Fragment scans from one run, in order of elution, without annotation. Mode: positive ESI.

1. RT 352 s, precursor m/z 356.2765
{356.2733, 100}
{129.1010, 47}
{116.0686, 36}
{229.1549, 17}
{277.1675, 15}
{244.1296, 10}
{109.0986, 7}
{230.1581, 6}
{352.9785, 6}
{136.0831, 5}
{292.6799, 5}
{183.1495, 5}
{351.2683, 5}
{130.1054, 4}
{293.1773, 4}
{331.2422, 4}
{317.2291, 4}
{340.2185, 4}
{305.2128, 4}
{350.9335, 4}
{322.2471, 4}
{345.0872, 4}
{120.0799, 4}
{326.2148, 4}
{350.2515, 4}

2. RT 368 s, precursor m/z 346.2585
{278.7143, 100}
{286.2073, 47}
{346.2574, 40}
{129.1004, 37}
{278.9647, 25}
{273.9619, 17}
{332.2415, 13}
{274.2140, 10}
{257.1963, 10}
{341.9210, 9}
{336.9156, 9}
{342.2571, 9}
{280.8655, 6}
{340.9228, 6}
{120.0797, 5}
{279.2156, 5}
{321.2459, 5}
{97.0989, 5}
{337.2500, 4}
{327.9059, 4}
{286.8753, 4}

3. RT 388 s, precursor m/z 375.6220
{369.9496, 100}
{129.1008, 78}
{370.2818, 45}
{286.2085, 34}
{363.9425, 25}
{364.2763, 18}
{257.1969, 13}
{97.0997, 10}
{366.2716, 8}
{216.1353, 8}
{321.2447, 7}
{355.9373, 7}
{368.2665, 6}
{350.9278, 6}
{107.0839, 5}
{370.9507, 5}
{135.1154, 5}
{351.2610, 5}
{346.2588, 5}
{373.9512, 5}

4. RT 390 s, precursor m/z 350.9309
{129.1009, 100}
{281.9685, 37}
{120.0799, 33}
{114.1011, 24}
{282.2165, 20}
{121.0991, 18}
{346.2564, 18}
{123.1145, 16}
{277.7157, 15}
{257.1984, 14}
{312.7302, 14}
{130.0476, 14}
{280.8678, 13}
{161.0668, 13}
{167.0814, 13}
{332.2466, 12}
{349.2414, 12}
{321.2348, 12}
{175.0892, 12}
{345.2473, 12}
{213.1599, 12}
{286.8705, 12}
{155.0767, 11}
{286.2076, 11}

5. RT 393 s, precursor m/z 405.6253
{376.9350, 100}
{377.2700, 62}
{376.2628, 34}
{403.9223, 31}
{370.9263, 28}
{374.9497, 26}
{375.2826, 24}
{129.1006, 23}
{244.1285, 21}
{381.2680, 19}
{380.9359, 18}
{402.2847, 16}
{371.2579, 16}
{366.2778, 15}
{398.2863, 14}
{377.9409, 13}
{396.9514, 11}
{369.2735, 11}
{385.2912, 10}
{403.2840, 10}
{364.9200, 9}
{380.2639, 9}
{386.9471, 7}
{116.0685, 7}
{359.9327, 7}
{384.9518, 7}
{375.9519, 7}
{402.9521, 7}
{132.1004, 7}
{360.2665, 7}

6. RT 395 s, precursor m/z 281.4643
{129.1009, 100}
{144.0802, 32}
{257.1976, 12}
{95.0839, 11}
{101.1056, 11}
{205.1302, 8}
{112.0746, 8}
{143.0718, 8}
{238.1538, 8}
{222.1581, 6}
{193.1336, 5}
{97.0629, 5}
{107.0830, 5}
{109.1000, 5}
{97.1001, 5}
{100.0755, 5}
{151.0853, 4}
{130.1036, 4}
{128.0694, 4}

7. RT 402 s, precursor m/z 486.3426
{326.2434, 100}
{185.1649, 24}
{327.2465, 15}
{213.1592, 15}
{274.1906, 12}
{100.1100, 12}

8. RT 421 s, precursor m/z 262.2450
{183.0919, 100}
{156.0780, 37}
{128.0610, 20}
{129.0692, 18}
{130.0647, 11}
{117.0554, 11}
{155.0661, 10}
{144.0793, 9}
{184.0951, 9}
{127.9532, 9}
{178.0335, 8}
{107.0500, 8}
{115.0531, 8}
{95.0841, 7}
{118.9682, 7}
{181.0737, 7}
{188.1636, 6}
{129.0990, 6}
{160.9428, 6}
{146.9002, 6}
{218.0823, 6}
{235.0461, 6}
{114.0772, 5}
{124.0686, 5}
{130.9792, 5}
{162.9974, 5}
{104.0502, 5}
{176.9817, 5}
{187.1474, 5}
{219.0479, 5}
{111.0912, 5}
{148.0762, 5}
{111.0774, 5}
{259.0103, 5}
{113.0690, 5}
{118.9382, 5}

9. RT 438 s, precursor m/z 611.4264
{451.3270, 100}
{338.2436, 43}
{239.1751, 38}
{98.0945, 29}
{211.1802, 28}
{452.3302, 27}
{227.1750, 18}
{274.1915, 9}
{339.2456, 9}
{199.1803, 9}
{453.3365, 5}
{240.1788, 4}

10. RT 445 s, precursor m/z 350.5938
{344.9236, 100}
{129.1012, 23}
{151.0851, 22}
{289.2003, 22}
{345.2602, 20}
{338.9142, 18}
{339.2479, 15}
{269.8544, 13}
{97.0982, 12}
{264.1744, 10}
{330.9193, 9}
{249.8376, 7}
{121.1009, 7}
{261.1896, 7}
{324.8978, 7}
{115.0835, 6}
{167.0815, 6}

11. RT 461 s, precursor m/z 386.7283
{383.9798, 100}
{383.7291, 95}
{384.2291, 67}
{129.1007, 23}
{386.7296, 20}
{379.2263, 15}
{379.7266, 12}
{384.7300, 11}
{295.0574, 11}
{190.0316, 11}
{379.9786, 6}
{323.9286, 4}

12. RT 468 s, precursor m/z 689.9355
{230.1131, 100}
{468.3173, 44}
{525.8492, 38}
{355.2332, 38}
{242.1500, 36}
{610.9036, 35}
{159.0754, 35}
{614.3516, 30}
{645.4139, 28}
{611.4043, 26}
{171.1127, 25}
{539.3564, 23}
{652.4387, 20}
{141.0646, 17}
{369.2503, 17}
{645.9144, 17}
{327.2408, 16}
{566.3801, 16}
{526.3510, 15}
{329.1820, 15}
{469.3202, 14}
{689.9415, 14}
{298.2124, 11}
{543.3142, 11}
{525.3026, 11}
{113.0696, 10}
{430.2309, 10}
{540.3529, 9}
{575.8879, 9}
{356.2357, 9}
{341.1782, 8}
{185.1283, 8}
{646.4182, 8}
{173.1286, 8}
{561.8882, 8}
{240.1350, 8}

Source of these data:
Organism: Xenorhabdus
Mass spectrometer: impact
Preparation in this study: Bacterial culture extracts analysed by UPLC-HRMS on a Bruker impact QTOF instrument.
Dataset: Xenorhabdus Photorhabdus GoetheUni
Keywords: Xenorhabdus, Photorhabus
Accession: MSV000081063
